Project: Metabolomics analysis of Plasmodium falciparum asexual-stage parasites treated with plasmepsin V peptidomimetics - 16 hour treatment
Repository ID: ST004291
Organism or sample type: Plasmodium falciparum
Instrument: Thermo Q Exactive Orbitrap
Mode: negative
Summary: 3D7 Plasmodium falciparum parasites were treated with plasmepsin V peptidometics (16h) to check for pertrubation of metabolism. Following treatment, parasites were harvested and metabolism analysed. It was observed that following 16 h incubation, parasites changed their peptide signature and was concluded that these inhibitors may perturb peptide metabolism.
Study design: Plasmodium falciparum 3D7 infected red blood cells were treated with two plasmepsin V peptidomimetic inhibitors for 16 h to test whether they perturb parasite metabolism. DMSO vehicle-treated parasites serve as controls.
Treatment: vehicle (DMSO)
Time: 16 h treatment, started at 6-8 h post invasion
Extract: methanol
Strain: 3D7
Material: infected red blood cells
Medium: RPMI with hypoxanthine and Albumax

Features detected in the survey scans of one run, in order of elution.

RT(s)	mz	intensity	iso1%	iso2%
506	747.789	8.7e4	-	-
507	654.789	2.6e5	-	-
507	613.801	1.9e5	-	-
507	199.170	1.2e5	-	-
508	294.179	9.8e4	-	-
508	100.997	9.0e4	-	-
509	931.694	1.3e5	-	-
509	772.246	1.1e5	-	-
509	122.983	1.0e5	-	-
509	855.728	1.0e5	-	-
509	845.233	9.4e4	-	-
509	132.012	8.4e4	-	-
509	811.761	8.1e4	-	-
509	105.936	8.0e4	-	-
509	652.788	6.5e4	-	-
509	91.639	6.5e4	-	-
510	1003.672	1.1e5	-	-
510	614.801	8.4e4	-	-
510	420.877	8.1e4	-	-
510	441.891	6.9e4	-	-
511	515.850	9.1e4	-	-
511	1056.653	7.1e4	-	-
512	663.807	1.1e5	-	-
512	878.211	7.8e4	-	-
513	303.909	1.3e5	-	-
513	873.672	9.1e4	-	-
513	185.082	8.6e4	-	-
513	931.191	7.7e4	-	-
513	134.047	6.5e4	-	-
513	739.433	6.4e4	-	-
513	240.085	6.3e4	-	-
514	273.925	7.8e4	-	-
514	767.748	6.8e4	-	-
514	206.930	6.3e4	-	-
515	206.959	1.1e5	-	-
515	100.002	1.0e5	-	-
515	741.504	1.0e5	-	-
515	195.033	8.7e4	-	-
515	1120.629	8.6e4	-	-
515	661.451	8.5e4	-	-
515	269.928	7.1e4	-	-
516	877.709	2.5e5	-	-
516	767.416	1.7e5	-	-
516	873.380	1.6e5	-	-
516	760.754	1.2e5	-	-
516	560.316	8.3e4	-	-
516	972.684	6.4e4	-	-
517	580.313	9.9e4	-	-
517	886.727	8.7e4	-	-
517	243.081	6.2e4	-	-
518	686.280	1.2e5	-	-
519	249.055	3.3e5	-	-
519	950.692	1.6e5	-	-
519	739.262	1.1e5	-	-
519	122.977	1.0e5	-	-
519	864.729	1.0e5	-	-
519	228.913	8.8e4	-	-
519	508.836	7.4e4	-	-
520	813.735	1.1e5	-	-
520	130.087	7.5e4	-	-
520	91.639	7.0e4	-	-
520	800.769	6.5e4	-	-
520	932.694	6.3e4	-	-
521	966.013	1.2e5	-	-
521	643.797	1.2e5	-	-
521	825.227	8.6e4	-	-
521	984.174	6.4e4	-	-
522	789.405	2.1e5	-	-
522	601.806	1.6e5	-	-
522	833.743	1.2e5	-	-
522	122.951	8.0e4	-	-
522	100.994	8.0e4	-	-
522	122.980	7.9e4	-	-
522	727.779	7.5e4	-	-
522	100.975	7.2e4	-	-
522	1116.639	6.9e4	-	-
522	381.203	6.7e4	-	-
523	710.119	7.4e4	-	-
523	325.904	6.5e4	-	-
523	711.435	6.4e4	-	-
524	919.700	6.3e4	-	-
525	897.708	2.3e5	-	-
525	780.761	1.4e5	-	-
525	666.281	1.1e5	-	-
525	168.962	9.6e4	-	-
525	164.964	6.0e4	-	-
526	931.694	1.2e5	-	-
526	826.731	1.0e5	-	-
526	944.024	8.6e4	-	-
526	898.210	7.9e4	-	-
526	633.296	7.0e4	-	-
526	170.997	6.7e4	-	-
526	1120.633	6.4e4	-	-
528	94.981	2.4e5	-	-
528	188.906	1.1e5	-	-
529	185.971	2.3e5	-	-
529	860.049	1.5e5	-	-
529	758.777	1.1e5	-	-
529	122.958	1.1e5	-	-
529	648.119	8.6e4	-	-
530	632.794	3.6e5	-	-
530	1036.656	3.6e5	-	-
530	188.962	1.2e5	-	-
530	294.869	7.5e4	-	-
531	188.910	1.3e5	-	-
531	970.689	1.1e5	-	-
531	599.833	7.1e4	-	-
532	817.399	5.9e4	-	-
533	228.893	1.0e5	-	-
533	984.175	7.2e4	-	-
533	227.167	5.9e4	-	-
534	760.755	1.2e5	-	-
535	179.560	8.6e4	-	-
535	557.842	8.4e4	-	-
535	580.815	7.5e4	-	-
535	684.110	7.3e4	-	-
535	739.764	7.2e4	-	-
535	702.792	6.9e4	-	-
536	866.719	8.7e4	-	-
536	746.755	7.9e4	-	-
536	91.639	7.6e4	-	-
537	1142.615	1.2e5	-	-
537	736.799	9.0e4	-	-
537	928.719	7.2e4	-	-
538	130.051	1.3e5	-	-
538	206.959	1.1e5	-	-
538	845.227	6.5e4	-	-
538	904.765	5.8e4	-	-
539	381.107	9.1e4	-	-
539	227.202	7.1e4	-	-
539	873.673	6.2e4	-	-
539	325.904	5.8e4	-	-
540	674.798	1.5e5	-	-
540	769.772	1.1e5	-	-
540	864.736	9.8e4	-	-
540	724.774	5.9e4	-	-
541	767.750	7.7e4	-	-
542	362.107	7.2e4	-	-
543	686.279	9.6e4	69	-
543	666.781	7.7e4	-	-
543	228.913	7.3e4	-	-
543	272.018	6.9e4	-	-
543	719.096	6.5e4	-	-
543	526.828	1.8e5	-	-
543	1001.332	1.2e5	-	-
543	110.976	7.8e4	-	-
544	343.073	1.2e5	-	-
544	171.033	9.5e4	-	-
544	648.119	7.6e4	-	-
544	951.197	6.5e4	-	-
545	732.094	1.7e5	-	-
545	188.972	1.1e5	-	-
545	188.912	9.7e4	-	-
545	1089.637	9.6e4	-	-
545	473.859	9.1e4	-	-
545	898.213	7.6e4	-	-
545	122.985	7.6e4	-	-
545	710.119	6.7e4	-	-
545	599.832	6.6e4	-	-
546	754.085	1.8e5	-	-
546	707.771	1.2e5	-	-
546	738.109	9.1e4	-	-
546	100.979	8.8e4	-	-
546	878.212	6.8e4	-	-
546	420.877	6.2e4	-	-
546	732.429	5.9e4	-	-
547	208.954	1.9e5	-	-
547	228.970	1.2e5	-	-
547	146.980	1.1e5	-	-
547	164.002	8.3e4	-	-
548	134.047	1.4e5	-	-
548	495.842	1.1e5	-	-
548	886.725	9.2e4	-	-
548	1071.977	6.4e4	-	-
548	800.774	6.0e4	-	-
549	739.261	9.8e4	-	-
550	188.968	1.4e5	-	-
550	825.228	8.6e4	-	-
550	1049.985	7.9e4	-	-
550	188.916	6.9e4	-	-
551	122.983	1.2e5	-	-
551	758.779	1.0e5	-	-
551	100.997	9.5e4	-	-
551	864.728	7.9e4	-	-
551	944.024	7.4e4	-	-
551	228.913	7.0e4	-	-
552	188.906	1.7e5	-	-
552	228.887	1.2e5	-	-
552	100.973	1.1e5	-	-
552	122.951	1.0e5	-	-
552	730.786	7.0e4	-	-
552	1056.654	6.3e4	-	-
552	206.912	6.3e4	-	-
552	1120.633	6.1e4	-	-
552	184.936	6.0e4	-	-
552	683.774	6.0e4	-	-
552	719.431	5.9e4	-	-
553	181.051	9.1e4	-	-
553	919.698	7.2e4	-	-
554	116.934	7.1e4	-	-
554	100.975	7.1e4	-	-
554	560.817	6.3e4	-	-
555	188.972	9.7e4	-	-
555	663.806	7.4e4	-	-
555	928.716	6.8e4	-	-
555	772.745	6.5e4	-	-
555	235.170	6.4e4	-	-
555	100.998	6.1e4	-	-
556	301.141	1.5e5	-	-
556	170.997	9.6e4	-	-
556	105.936	8.9e4	-	-
556	580.814	6.3e4	-	-
556	294.938	5.9e4	-	-
557	125.900	1.4e5	-	-
557	122.977	9.8e4	-	-
557	535.310	9.1e4	-	-
557	100.993	6.0e4	-	-
558	116.929	3.0e5	-	-
558	123.902	1.7e5	-	-
558	705.798	7.4e4	-	-
558	371.219	6.0e4	-	-
559	537.832	1.2e5	-	-
559	754.419	7.3e4	-	-
560	792.244	8.4e4	-	-
560	116.934	8.3e4	-	-
560	825.060	5.9e4	-	-
561	377.983	1.0e5	-	-
562	312.011	1.3e5	-	-
562	290.029	1.0e5	-	-
562	666.282	1.0e5	-	-
562	663.807	9.7e4	-	-
562	303.909	8.4e4	-	-
562	474.314	8.2e4	-	-
562	738.110	5.9e4	-	-
563	267.065	1.1e5	-	-
563	979.344	7.7e4	-	-
563	188.907	7.1e4	-	-
563	762.485	6.0e4	-	-
563	188.967	5.9e4	-	-
564	289.141	1.4e5	-	-
564	341.183	7.6e4	-	-
564	679.505	7.6e4	-	-
566	1003.672	9.6e4	-	-
566	122.958	9.2e4	-	-
566	100.979	8.7e4	-	-
566	580.815	7.1e4	-	-
566	1089.636	6.4e4	-	-
566	864.724	6.1e4	-	-
567	747.789	1.0e5	-	-
567	674.797	9.8e4	-	-
567	160.062	7.9e4	-	-
568	866.720	8.4e4	-	-
569	233.103	7.5e4	-	-
570	244.130	5.8e4	-	-
571	143.035	6.3e4	-	-
572	806.810	6.9e4	-	-
572	91.639	6.2e4	-	-
573	100.973	8.0e4	-	-
573	100.995	7.5e4	-	-
574	217.083	1.1e5	-	-
574	188.925	1.0e5	-	-
574	719.765	7.7e4	-	-
574	168.050	6.7e4	-	-
577	377.136	2.5e5	-	-
577	488.917	1.9e5	-	-
578	376.000	7.0e4	-	-
578	537.287	6.4e4	-	-
578	256.121	6.1e4	-	-
579	455.931	1.5e5	-	-
579	753.831	6.7e4	-	-
580	700.846	9.6e4	-	-
580	378.139	6.7e4	-	-
580	248.054	2.3e5	13	-
580	150.056	1.0e5	-	-
580	100.997	6.3e4	-	-
580	119.050	6.0e4	-	-
581	204.064	3.1e5	7	-
581	652.788	1.2e5	-	-
581	535.287	1.1e5	-	-
581	521.957	8.1e4	-	-
581	415.992	7.7e4	-	-
581	758.762	6.2e4	-	-
582	116.934	7.8e4	-	-
582	481.965	7.3e4	-	-
582	222.915	6.9e4	-	-
583	415.183	3.2e5	24	-
583	310.028	8.4e4	-	-
583	587.929	8.0e4	-	-
583	227.167	5.9e4	-	-
583	737.865	5.8e4	-	-
584	435.935	1.2e5	-	-
584	352.420	9.6e4	-	-
584	596.834	9.2e4	-	-
584	167.058	8.1e4	-	-
585	490.869	2.1e5	-	-
585	147.045	1.0e5	-	-
585	288.046	7.5e4	-	-
585	299.438	7.2e4	-	-
585	702.798	6.5e4	-	-
586	344.059	8.8e4	-	-
586	426.896	7.6e4	-	-
587	385.406	1.0e5	-	-
587	284.268	7.5e4	-	-
587	237.059	7.2e4	-	-
587	898.766	7.0e4	-	-
589	437.887	3.4e5	-	-
589	430.942	1.2e5	-	-
589	373.914	9.3e4	-	-
589	445.449	7.2e4	-	-
590	404.901	3.4e5	-	-
590	553.133	7.2e4	-	-
590	558.889	6.5e4	-	-
591	315.960	3.4e5	-	-
591	250.036	1.5e5	-	-
591	282.974	1.4e5	-	-
591	686.836	1.1e5	-	-
591	548.944	7.8e4	-	-
591	157.026	5.8e4	-	-
592	335.956	3.6e5	-	-
592	580.871	2.6e5	-	-
592	587.368	1.9e5	-	-
592	158.010	1.7e5	-	-
592	494.903	1.5e5	-	-
592	458.943	1.5e5	-	-
592	352.979	1.3e5	-	-
592	452.924	1.2e5	-	-
592	372.975	9.9e4	-	-
592	514.898	9.5e4	-	-
592	527.887	8.0e4	-	-
592	424.005	8.0e4	-	-
592	336.457	7.0e4	-	-
592	271.070	6.7e4	-	-
592	369.443	6.2e4	-	-
593	280.988	3.5e5	-	-
593	377.008	3.3e5	-	-
593	342.963	2.9e5	-	-
593	388.938	2.5e5	28	-
593	419.972	2.3e5	-	-
593	346.960	2.1e5	-	-
593	441.920	1.7e5	-	-
593	425.957	1.4e5	-	-
593	405.961	1.4e5	-	-
593	482.972	1.3e5	-	-
593	386.952	1.2e5	-	-
593	332.424	9.7e4	-	-
593	478.940	7.9e4	-	-
593	92.025	7.8e4	-	-
593	386.986	7.6e4	-	-
593	277.144	6.0e4	-	-
593	556.245	5.9e4	-	-
594	240.996	3.5e5	-	-
594	442.980	3.2e5	-	-
594	134.023	2.5e5	-	-
594	421.924	2.3e5	30	-
594	175.024	1.7e5	-	-
594	404.009	1.4e5	-	-
594	456.991	9.8e4	-	-
594	215.016	7.5e4	-	-
594	511.925	7.4e4	-	-
594	223.964	6.6e4	-	-
595	136.028	3.3e5	-	-
595	523.058	2.0e5	-	-
595	135.042	1.9e5	-	-
595	479.068	1.7e5	-	-
595	219.078	1.5e5	-	-
595	135.045	9.3e4	-	-
595	651.005	8.0e4	-	-
595	498.982	7.7e4	-	-
595	575.114	7.0e4	-	-
595	373.130	1.9e5	14	-
595	135.012	1.2e5	-	-
595	509.973	1.1e5	-	-
595	366.990	9.2e4	-	-
595	562.956	9.2e4	-	-
595	438.389	8.0e4	-	-
595	446.000	7.3e4	-	-
595	551.964	6.5e4	-	-
596	472.954	2.0e5	40	-
596	457.883	8.0e4	-	-
596	100.979	6.8e4	-	-
597	492.950	1.5e5	-	-
597	320.932	6.1e4	-	-
598	545.040	1.9e5	-	-
598	440.078	7.1e4	-	-
599	629.023	1.5e5	-	-
599	439.968	8.9e4	-	-
599	607.040	6.6e4	-	-
600	254.067	1.2e5	-	-
600	1014.674	6.9e4	-	-
601	94.981	1.9e5	-	-
601	525.936	1.5e5	-	-
602	125.900	1.1e5	-	-
602	497.029	9.8e4	-	-
603	96.988	1.8e5	-	-
603	523.984	7.0e4	-	-
603	535.312	6.7e4	-	-
604	488.917	2.9e5	-	-
604	93.973	8.9e4	-	-
605	455.931	2.7e5	-	-
605	555.987	1.1e5	-	-
